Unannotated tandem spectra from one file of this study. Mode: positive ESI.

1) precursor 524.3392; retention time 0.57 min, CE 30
strong (>30%): 226.197 524.339
medium (5-30%): 114.072 200.201 390.266
weak (<5%): 57.071 70.066 71.086 88.076 102.092 107.086 119.086 218.212 225.201

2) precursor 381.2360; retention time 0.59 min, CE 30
strong (>30%): 349.210 381.236
weak (<5%): 140.107 154.123 157.134 171.149 179.116 193.131 194.115 210.110 335.194

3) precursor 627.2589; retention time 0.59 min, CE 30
strong (>30%): 627.259
medium (5-30%): 213.054 321.131 347.128 359.112 493.186
weak (<5%): 119.086 187.058 195.044 231.064 255.065 285.076 303.121 437.193

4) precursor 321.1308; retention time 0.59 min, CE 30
strong (>30%): 321.131

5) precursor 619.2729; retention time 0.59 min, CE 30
strong (>30%): 321.131
weak (<5%): 80.281

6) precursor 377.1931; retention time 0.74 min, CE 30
strong (>30%): 377.193
weak (<5%): 94.296

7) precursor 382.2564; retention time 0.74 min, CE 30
strong (>30%): 294.167 382.257
medium (5-30%): 81.019 94.027 180.099 194.115 223.130 334.235 350.230 364.247
weak (<5%): 122.058 165.113 220.131 264.157

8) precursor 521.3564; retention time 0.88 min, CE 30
strong (>30%): 210.110 220.131 234.110 248.126 262.141 332.219 334.235 475.351 521.357
medium (5-30%): 81.019 94.027 194.115 206.115 276.157

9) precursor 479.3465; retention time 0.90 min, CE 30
strong (>30%): 220.131
medium (5-30%): 206.115 210.110 290.209 307.236 479.344
weak (<5%): 81.019 94.027 170.117 234.146 248.162 292.225 293.220 433.339

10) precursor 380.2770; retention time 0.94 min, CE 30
strong (>30%): 380.277
weak (<5%): 95.067 194.115 207.959 350.266

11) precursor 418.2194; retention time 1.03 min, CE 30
strong (>30%): 119.086 120.089
medium (5-30%): 121.092
weak (<5%): 91.055 92.058 122.096 133.065 134.068 135.080 418.221

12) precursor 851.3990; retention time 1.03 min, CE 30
strong (>30%): 437.194
